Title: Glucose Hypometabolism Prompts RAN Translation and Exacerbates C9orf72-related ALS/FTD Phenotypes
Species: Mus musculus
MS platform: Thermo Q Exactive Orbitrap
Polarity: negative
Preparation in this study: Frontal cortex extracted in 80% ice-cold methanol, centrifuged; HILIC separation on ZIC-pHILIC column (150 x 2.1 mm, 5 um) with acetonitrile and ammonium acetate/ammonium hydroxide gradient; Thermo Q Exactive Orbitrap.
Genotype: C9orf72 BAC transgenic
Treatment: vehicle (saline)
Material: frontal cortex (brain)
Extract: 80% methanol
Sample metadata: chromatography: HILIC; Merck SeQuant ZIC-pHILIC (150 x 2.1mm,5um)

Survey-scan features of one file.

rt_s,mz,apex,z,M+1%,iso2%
859,229.046,2.3e5,1,10,-
859,330.901,1.1e5,1,16,-
859,312.891,9.3e4,1,21,-
859,127.003,6.1e4,-,-,-
859,208.934,3.3e4,-,-,-
861,535.084,6.9e4,2,48,-
861,610.113,2.4e4,-,-,-
861,282.957,2.0e4,-,-,-
862,262.953,2.1e5,-,-,-
862,471.065,1.3e5,1,16,-
862,306.005,1.2e5,-,-,-
862,340.931,6.7e4,-,-,-
862,254.991,4.6e4,-,-,-
862,457.050,3.8e4,-,-,-
862,253.924,2.6e4,-,-,-
862,139.040,2.6e4,-,-,-
862,175.946,2.1e4,-,-,-
862,269.942,1.9e4,-,-,-
863,366.926,1.2e5,1,23,-
863,351.057,1.0e5,-,-,-
863,463.998,5.3e4,-,-,-
863,444.904,3.3e4,-,-,-
863,350.860,2.2e4,-,-,-
863,228.921,2.2e4,-,-,-
863,519.994,2.1e4,-,-,-
865,210.972,2.6e5,-,-,-
865,244.952,1.6e5,-,-,-
865,322.929,9.2e4,-,-,-
865,287.953,8.4e4,-,-,-
865,209.976,6.3e4,-,-,-
865,132.995,5.3e4,-,-,-
865,270.939,4.9e4,-,-,-
865,365.930,3.7e4,-,-,-
865,289.949,3.7e4,-,-,-
865,138.987,2.8e4,-,-,-
865,386.986,2.6e4,-,-,-
865,345.024,2.6e4,-,-,-
865,186.965,2.6e4,-,-,-
865,400.906,1.9e4,-,-,-
866,387.035,1.5e5,1,13,-
866,119.038,5.0e4,-,-,-
866,128.040,4.4e4,-,-,-
866,226.942,3.8e4,-,-,-
866,626.051,3.2e4,-,-,-
866,290.946,2.3e4,-,-,-
867,275.017,1.3e5,-,-,-
867,167.504,5.2e4,-,-,-
867,125.900,4.4e4,-,-,-
867,332.889,3.5e4,-,-,-
867,96.963,3.4e4,-,-,-
868,264.942,3.0e5,-,-,-
868,357.998,4.7e4,-,-,-
868,176.926,4.1e4,-,-,-
870,426.879,1.1e5,1,24,-
870,178.963,5.3e4,-,-,-
870,216.919,4.4e4,-,-,-
870,96.964,3.7e4,-,-,-
870,96.985,2.8e4,-,-,-
870,355.065,2.1e4,-,-,-
871,272.922,2.7e5,-,-,-
871,271.925,2.7e5,1,21,7
871,330.892,2.7e5,1,16,-
871,196.923,2.0e5,-,-,-
871,253.914,1.4e5,1,18,-
871,216.909,1.4e5,-,-,-
871,187.025,1.2e5,-,-,-
871,254.911,1.2e5,-,-,-
871,158.009,8.0e4,-,-,-
871,288.987,7.9e4,-,-,-
871,272.914,6.3e4,-,-,-
871,176.933,5.8e4,-,-,-
871,125.900,5.2e4,-,-,-
871,97.959,5.2e4,-,-,-
871,286.971,4.9e4,-,-,-
871,254.904,4.9e4,-,-,-
871,196.932,4.4e4,-,-,-
871,272.992,3.8e4,-,-,-
871,195.927,3.4e4,-,-,-
871,312.881,3.0e4,-,-,-
871,452.876,2.9e4,-,-,-
871,128.030,2.6e4,-,-,-
871,504.857,2.4e4,-,-,-
871,304.982,2.3e4,-,-,-
871,238.901,2.2e4,-,-,-
871,118.942,2.0e4,-,-,-
871,374.899,2.0e4,-,-,-
872,404.043,7.0e4,-,-,-
872,218.944,6.1e4,-,-,-
872,175.937,5.4e4,-,-,-
872,408.869,4.7e4,-,-,-
872,89.002,2.7e4,-,-,-
874,344.029,5.3e4,-,-,-
874,200.945,4.1e4,-,-,-
874,195.906,3.2e4,-,-,-
874,428.876,2.1e4,-,-,-
875,354.061,1.5e5,-,-,-
875,272.883,8.7e4,-,-,-
875,204.999,2.3e4,-,-,-
875,223.987,2.1e4,-,-,-
875,89.047,2.1e4,-,-,-
876,194.906,1.7e5,-,-,-
876,298.023,3.2e4,-,-,-
876,274.057,2.4e4,-,-,-
876,228.051,2.1e4,-,-,-
878,246.062,7.6e4,-,-,-
878,139.007,4.7e4,-,-,-
878,343.049,3.2e4,-,-,-
878,119.030,3.1e4,-,-,-
879,293.045,3.0e5,1,10,-
879,687.106,3.4e4,-,-,-
879,231.949,2.3e4,-,-,-
879,369.589,2.1e4,-,-,-
880,252.924,3.2e5,-,-,-
880,234.913,1.4e5,-,-,-
880,330.901,1.2e5,1,16,-
880,312.891,1.1e5,-,-,-
880,336.898,6.5e4,1,23,-
880,202.943,5.3e4,-,-,-
880,138.964,3.4e4,-,-,-
880,335.902,2.0e4,-,-,-
880,175.946,1.9e4,-,-,-
880,323.146,1.9e4,-,-,-
882,328.044,8.6e4,-,-,-
882,348.912,5.0e4,-,-,-
882,125.900,4.7e4,-,-,-
882,229.954,4.0e4,-,-,-
882,138.927,2.5e4,-,-,-
883,253.924,3.1e4,-,-,-
883,408.878,2.5e4,-,-,-
883,132.868,2.4e4,-,-,-
883,468.890,2.0e4,-,-,-
883,363.035,2.0e4,-,-,-
884,122.025,1.7e5,-,-,-
884,139.970,7.1e4,-,-,-
884,390.913,6.1e4,-,-,-
884,198.954,3.3e4,-,-,-
884,203.056,3.2e4,-,-,-
884,176.936,2.5e4,-,-,-
884,89.003,2.0e4,-,-,-
886,525.019,6.3e4,-,-,-
886,308.072,4.6e4,-,-,-
886,310.902,2.9e4,-,-,-
886,484.879,2.8e4,-,-,-
886,328.058,2.5e4,-,-,-
886,154.062,2.5e4,-,-,-
886,79.957,2.4e4,-,-,-
887,404.131,9.0e4,-,-,-
887,139.015,6.4e4,-,-,-
887,138.965,5.9e4,-,-,-
887,125.900,4.7e4,-,-,-
887,219.051,3.8e4,-,-,-
888,208.934,9.5e4,-,-,-
888,200.986,4.5e4,-,-,-
888,418.021,2.0e4,-,-,-
890,235.953,6.3e4,-,-,-
891,319.063,1.7e5,1,10,-
891,227.101,9.7e4,-,-,-
891,276.931,4.2e4,-,-,-
891,210.931,3.8e4,-,-,-
891,172.061,2.3e4,-,-,-
892,159.066,4.9e4,-,-,-
892,265.057,3.3e4,-,-,-
893,241.086,3.4e4,-,-,-
893,89.046,2.7e4,-,-,-
893,128.040,2.5e4,-,-,-
893,313.185,2.0e4,-,-,-
895,112.985,3.1e5,-,-,-
895,254.982,5.1e4,-,-,-
895,189.040,4.9e4,-,-,-
895,119.069,2.5e4,-,-,-
895,115.051,2.5e4,-,-,-
896,191.012,3.1e5,-,-,-
896,85.029,2.2e5,-,-,-
896,217.003,1.8e5,-,-,-
896,191.088,1.3e5,-,-,-
896,191.008,1.2e5,-,-,-
896,190.659,2.8e4,-,-,-
896,176.035,1.9e4,-,-,-
897,191.010,2.7e5,-,-,-
897,128.040,2.9e4,-,-,-
897,134.025,2.6e4,-,-,-
897,150.019,2.6e4,-,-,-
897,271.105,2.5e4,-,-,-
899,191.029,2.8e5,1,7,-
899,191.027,2.4e5,1,8,-
899,143.107,1.1e5,-,-,-
899,173.001,3.7e4,-,-,-
899,173.015,3.6e4,-,-,-
899,129.030,2.4e4,-,-,-
899,185.118,2.0e4,-,-,-
899,262.056,1.9e4,-,-,-
899,121.041,1.9e4,-,-,-
900,112.985,3.0e5,-,-,-
900,115.040,2.1e5,-,-,-
900,191.034,6.2e4,-,-,-
900,108.045,4.8e4,-,-,-
900,99.020,3.0e4,-,-,-
900,205.071,2.1e4,-,-,-
901,191.005,6.0e4,-,-,-
901,213.001,5.8e4,-,-,-
